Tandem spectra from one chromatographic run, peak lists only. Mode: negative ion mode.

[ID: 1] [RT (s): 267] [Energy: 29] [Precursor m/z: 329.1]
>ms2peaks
(139.0 | 4)
(171.0 | 100)
(172.1 | 12)
(201.2 | 4)
(211.0 | 30)
(229.0 | 50)
(230.1 | 7)
(291.3 | 5)
(292.3 | 6)
(293.3 | 48)
(294.3 | 8)
(309.2 | 11)
(310.2 | 17)
(311.2 | 73)
(312.3 | 14)

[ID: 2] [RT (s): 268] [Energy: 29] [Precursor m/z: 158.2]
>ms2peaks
(112.9 | 1)
(158.1 | 100)

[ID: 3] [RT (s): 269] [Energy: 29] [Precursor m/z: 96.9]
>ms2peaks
(52.8 | 4)
(96.7 | 100)

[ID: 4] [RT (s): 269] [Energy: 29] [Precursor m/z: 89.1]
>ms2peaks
(59.0 | 1)
(75.9 | 1)
(88.7 | 100)

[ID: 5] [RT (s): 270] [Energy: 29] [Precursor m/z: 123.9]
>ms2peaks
(59.7 | 7)
(61.6 | 100)
(79.6 | 85)
(104.9 | 13)
(123.9 | 99)

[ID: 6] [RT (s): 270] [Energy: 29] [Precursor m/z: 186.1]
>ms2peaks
(88.7 | 6)
(89.9 | 6)
(90.9 | 25)
(91.8 | 27)
(92.8 | 24)
(111.0 | 6)
(115.8 | 16)
(116.8 | 11)
(121.7 | 9)
(122.7 | 11)
(123.9 | 30)
(124.9 | 48)
(135.0 | 9)
(135.9 | 11)
(141.0 | 30)
(141.9 | 12)
(143.1 | 8)
(146.0 | 8)
(146.9 | 27)
(147.9 | 41)
(149.0 | 15)
(155.1 | 11)
(164.8 | 6)
(165.9 | 39)
(166.8 | 100)
(167.9 | 51)
(169.1 | 9)
(186.0 | 16)

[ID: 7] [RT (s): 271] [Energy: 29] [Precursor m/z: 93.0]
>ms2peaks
(91.7 | 11)
(92.7 | 100)

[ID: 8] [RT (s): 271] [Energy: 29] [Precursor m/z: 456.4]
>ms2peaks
(131.9 | 6)
(297.2 | 14)
(340.5 | 53)
(341.3 | 100)
(342.4 | 16)
(412.3 | 41)
(413.3 | 8)

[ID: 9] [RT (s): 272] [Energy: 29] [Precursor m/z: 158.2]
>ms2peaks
(112.9 | 1)
(128.9 | 1)
(158.0 | 100)

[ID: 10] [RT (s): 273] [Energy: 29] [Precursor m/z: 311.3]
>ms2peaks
(267.2 | 82)
(268.2 | 14)
(293.2 | 100)
(294.2 | 17)

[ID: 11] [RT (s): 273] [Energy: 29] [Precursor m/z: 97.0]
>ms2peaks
(52.8 | 3)
(96.7 | 100)

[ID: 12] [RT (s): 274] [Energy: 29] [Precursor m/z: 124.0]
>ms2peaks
(59.7 | 5)
(61.7 | 99)
(78.5 | 4)
(79.6 | 64)
(90.8 | 8)
(96.9 | 6)
(103.8 | 6)
(104.8 | 10)
(123.7 | 100)

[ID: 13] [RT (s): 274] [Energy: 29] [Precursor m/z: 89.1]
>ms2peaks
(70.9 | 1)
(74.9 | 1)
(88.8 | 100)

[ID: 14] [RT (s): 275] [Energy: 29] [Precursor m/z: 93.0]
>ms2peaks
(61.9 | 1)
(92.8 | 100)

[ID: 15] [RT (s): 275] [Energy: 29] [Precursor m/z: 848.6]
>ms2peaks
(348.0 | 25)
(511.6 | 9)
(521.2 | 12)
(536.9 | 10)
(629.5 | 22)
(635.6 | 11)
(648.7 | 9)
(652.4 | 37)
(676.6 | 23)
(699.6 | 11)
(701.7 | 29)
(712.6 | 21)
(725.7 | 26)
(727.6 | 31)
(728.4 | 13)
(733.5 | 42)
(744.1 | 14)
(785.1 | 27)
(786.8 | 96)
(803.6 | 9)
(804.5 | 29)
(805.8 | 10)
(815.8 | 100)
(816.7 | 49)
(817.3 | 66)
(827.9 | 15)
(829.3 | 36)
(837.1 | 24)

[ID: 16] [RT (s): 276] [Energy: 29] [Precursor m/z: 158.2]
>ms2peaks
(139.1 | 1)
(158.0 | 100)

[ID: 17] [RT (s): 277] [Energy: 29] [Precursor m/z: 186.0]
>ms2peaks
(90.0 | 6)
(90.9 | 18)
(91.9 | 20)
(92.9 | 25)
(93.9 | 6)
(110.7 | 5)
(116.0 | 14)
(116.8 | 6)
(121.8 | 16)
(122.8 | 17)
(124.0 | 38)
(124.8 | 51)
(135.0 | 8)
(136.0 | 10)
(141.0 | 26)
(141.9 | 11)
(145.9 | 8)
(147.0 | 49)
(147.9 | 42)
(148.9 | 8)
(155.1 | 6)
(156.0 | 5)
(164.9 | 5)
(165.9 | 35)
(166.9 | 100)
(168.0 | 58)
(168.9 | 5)
(186.2 | 19)

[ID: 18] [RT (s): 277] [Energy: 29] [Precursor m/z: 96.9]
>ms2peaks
(52.7 | 3)
(96.8 | 100)

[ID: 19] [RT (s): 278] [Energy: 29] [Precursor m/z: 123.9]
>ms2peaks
(59.8 | 9)
(61.8 | 56)
(78.0 | 2)
(79.2 | 21)
(79.8 | 35)
(90.6 | 12)
(104.2 | 6)
(104.9 | 8)
(123.9 | 100)

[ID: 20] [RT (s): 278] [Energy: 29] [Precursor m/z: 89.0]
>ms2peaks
(87.8 | 14)
(88.8 | 100)

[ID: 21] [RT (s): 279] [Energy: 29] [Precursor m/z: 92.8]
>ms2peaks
(60.9 | 1)
(73.0 | 1)
(92.8 | 100)

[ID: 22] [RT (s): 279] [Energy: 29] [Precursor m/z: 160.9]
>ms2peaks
(58.8 | 14)
(70.7 | 5)
(72.8 | 26)
(82.8 | 16)
(84.8 | 12)
(86.8 | 6)
(88.8 | 23)
(96.8 | 22)
(98.9 | 9)
(100.9 | 32)
(112.8 | 22)
(114.8 | 18)
(116.0 | 10)
(116.9 | 100)
(118.0 | 5)
(124.9 | 5)
(128.9 | 6)
(129.9 | 8)
(130.9 | 73)
(132.8 | 80)
(142.0 | 5)
(142.9 | 7)
(161.0 | 28)

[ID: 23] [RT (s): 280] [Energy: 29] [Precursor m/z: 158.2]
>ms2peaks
(112.9 | 1)
(114.9 | 1)
(138.9 | 1)
(158.0 | 100)

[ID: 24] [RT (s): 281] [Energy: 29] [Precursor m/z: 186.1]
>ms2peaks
(89.0 | 9)
(90.8 | 13)
(91.9 | 31)
(92.8 | 19)
(94.0 | 6)
(102.8 | 7)
(111.7 | 7)
(115.9 | 10)
(116.9 | 10)
(121.9 | 15)
(122.9 | 17)
(124.0 | 42)
(125.0 | 61)
(128.1 | 5)
(139.8 | 9)
(141.0 | 29)
(141.9 | 8)
(146.0 | 15)
(147.0 | 48)
(148.0 | 35)
(149.0 | 12)
(153.4 | 12)
(154.9 | 9)
(166.0 | 32)
(167.0 | 100)
(168.0 | 42)
(169.1 | 12)
(186.2 | 19)

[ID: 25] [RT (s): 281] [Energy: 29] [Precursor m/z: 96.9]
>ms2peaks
(52.7 | 2)
(96.7 | 100)

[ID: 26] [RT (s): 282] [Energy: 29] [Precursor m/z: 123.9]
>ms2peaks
(59.5 | 5)
(61.7 | 67)
(79.2 | 19)
(79.8 | 50)
(90.9 | 15)
(91.8 | 4)
(104.8 | 8)
(123.8 | 100)

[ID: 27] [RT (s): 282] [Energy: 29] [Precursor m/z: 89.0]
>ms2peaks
(87.9 | 17)
(88.7 | 100)

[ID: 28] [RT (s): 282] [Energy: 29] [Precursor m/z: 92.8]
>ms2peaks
(62.0 | 1)
(73.9 | 1)
(92.7 | 100)

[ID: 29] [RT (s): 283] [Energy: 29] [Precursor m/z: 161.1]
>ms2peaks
(58.9 | 10)
(70.8 | 9)
(72.8 | 22)
(82.7 | 15)
(84.7 | 11)
(86.8 | 5)
(88.8 | 29)
(96.8 | 17)
(98.9 | 6)
(100.9 | 37)
(112.8 | 24)
(114.7 | 10)
(115.9 | 10)
(116.7 | 100)
(117.9 | 7)
(128.7 | 7)
(129.8 | 12)
(130.8 | 86)
(132.7 | 74)
(141.0 | 4)
(143.0 | 27)
(144.0 | 7)
(161.0 | 28)

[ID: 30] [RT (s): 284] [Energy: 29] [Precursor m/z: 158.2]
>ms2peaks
(112.9 | 1)
(139.0 | 1)
(158.0 | 100)

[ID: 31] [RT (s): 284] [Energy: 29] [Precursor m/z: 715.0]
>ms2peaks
(671.2 | 100)

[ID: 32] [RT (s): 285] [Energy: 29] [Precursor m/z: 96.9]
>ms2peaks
(52.7 | 3)
(96.8 | 100)

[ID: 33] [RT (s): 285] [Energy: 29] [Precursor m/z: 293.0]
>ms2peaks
(221.1 | 33)
(236.0 | 100)

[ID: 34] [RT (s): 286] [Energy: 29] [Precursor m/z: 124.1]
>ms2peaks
(61.7 | 76)
(79.2 | 24)
(79.8 | 59)
(90.9 | 15)
(103.7 | 7)
(104.9 | 5)
(123.8 | 100)

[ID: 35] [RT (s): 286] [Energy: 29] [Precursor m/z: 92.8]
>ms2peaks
(73.0 | 1)
(92.7 | 100)

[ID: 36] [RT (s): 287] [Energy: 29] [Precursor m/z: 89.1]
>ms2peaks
(87.9 | 17)
(88.9 | 100)

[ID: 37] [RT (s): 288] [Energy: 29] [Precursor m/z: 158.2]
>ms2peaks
(97.0 | 1)
(112.9 | 1)
(113.9 | 1)
(114.9 | 1)
(129.0 | 1)
(138.9 | 1)
(140.0 | 1)
(158.1 | 100)

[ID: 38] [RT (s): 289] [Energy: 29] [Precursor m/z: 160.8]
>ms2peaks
(58.7 | 13)
(70.8 | 5)
(72.8 | 24)
(82.8 | 16)
(84.9 | 10)
(88.9 | 22)
(96.8 | 25)
(98.8 | 10)
(100.7 | 37)
(102.8 | 6)
(112.9 | 43)
(114.8 | 16)
(115.7 | 5)
(116.8 | 100)
(124.9 | 7)
(129.1 | 5)
(130.1 | 14)
(130.8 | 75)
(132.7 | 64)
(143.0 | 25)
(160.9 | 20)

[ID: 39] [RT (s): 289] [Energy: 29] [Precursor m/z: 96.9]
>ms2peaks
(52.6 | 3)
(96.7 | 100)

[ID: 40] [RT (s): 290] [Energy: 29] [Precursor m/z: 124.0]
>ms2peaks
(59.8 | 10)
(61.7 | 61)
(79.1 | 17)
(79.9 | 28)
(80.8 | 7)
(90.7 | 15)
(91.7 | 4)
(97.0 | 3)
(104.5 | 7)
(105.3 | 4)
(123.8 | 100)

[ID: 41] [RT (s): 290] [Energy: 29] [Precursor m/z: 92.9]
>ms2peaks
(91.8 | 10)
(92.8 | 100)

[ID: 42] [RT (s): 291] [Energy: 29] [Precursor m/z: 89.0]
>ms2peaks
(59.0 | 1)
(88.7 | 100)

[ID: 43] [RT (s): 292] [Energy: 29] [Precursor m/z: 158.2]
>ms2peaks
(112.8 | 1)
(114.9 | 1)
(128.8 | 1)
(139.1 | 1)
(158.0 | 100)

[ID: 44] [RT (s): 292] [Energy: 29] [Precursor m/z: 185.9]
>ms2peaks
(88.7 | 7)
(89.9 | 11)
(90.9 | 23)
(91.8 | 25)
(92.8 | 19)
(102.8 | 7)
(114.9 | 8)
(116.0 | 16)
(116.9 | 14)
(121.9 | 23)
(122.8 | 21)
(123.9 | 34)
(124.9 | 27)
(125.9 | 8)
(134.9 | 11)
(141.1 | 23)
(141.9 | 10)
(145.2 | 7)
(145.8 | 18)
(146.9 | 49)
(147.9 | 47)
(148.9 | 7)
(153.9 | 12)
(155.0 | 8)
(165.9 | 33)
(166.9 | 100)
(167.9 | 53)
(186.0 | 13)

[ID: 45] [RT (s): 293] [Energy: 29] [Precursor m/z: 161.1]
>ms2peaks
(58.8 | 13)
(70.8 | 5)
(72.8 | 21)
(82.7 | 14)
(84.9 | 7)
(86.8 | 6)
(88.8 | 18)
(96.9 | 16)
(98.9 | 7)
(100.8 | 32)
(102.9 | 5)
(112.6 | 28)
(114.8 | 17)
(116.7 | 100)
(117.8 | 5)
(124.9 | 4)
(128.8 | 5)
(129.9 | 7)
(130.9 | 74)
(132.7 | 53)
(143.0 | 19)
(161.0 | 23)

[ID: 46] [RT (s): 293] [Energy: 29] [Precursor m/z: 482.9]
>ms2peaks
(142.8 | 5)
(160.8 | 7)
(179.0 | 100)

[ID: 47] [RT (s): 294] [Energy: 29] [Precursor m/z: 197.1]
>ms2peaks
(153.0 | 40)
(179.0 | 100)

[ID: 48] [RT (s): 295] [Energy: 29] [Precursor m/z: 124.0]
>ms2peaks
(61.7 | 47)
(79.6 | 58)
(80.7 | 5)
(90.8 | 18)
(105.0 | 9)
(123.8 | 100)

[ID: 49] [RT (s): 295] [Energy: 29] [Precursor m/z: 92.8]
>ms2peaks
(73.9 | 1)
(92.8 | 100)

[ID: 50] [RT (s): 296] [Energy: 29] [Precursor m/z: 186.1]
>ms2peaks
(88.9 | 8)
(89.8 | 6)
(90.8 | 14)
(91.7 | 26)
(92.8 | 22)
(115.9 | 15)
(116.9 | 14)
(121.9 | 12)
(123.0 | 20)
(123.9 | 28)
(125.0 | 51)
(134.7 | 12)
(135.9 | 6)
(140.9 | 38)
(142.0 | 12)
(143.0 | 8)
(146.1 | 18)
(147.0 | 43)
(148.0 | 43)
(149.0 | 12)
(153.9 | 5)
(154.8 | 7)
(157.7 | 6)
(166.0 | 35)
(167.0 | 100)
(168.0 | 58)
(168.9 | 14)
(186.2 | 6)

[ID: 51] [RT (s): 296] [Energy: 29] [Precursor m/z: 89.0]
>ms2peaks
(87.7 | 14)
(88.8 | 100)

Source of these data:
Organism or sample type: Nicotiana tabacum
Sample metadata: material: leaf; method: LC-MS negative ion mode, Thermo LTQ; strain: White Burley
Study: M-CMV infected Nicotiana tabacum
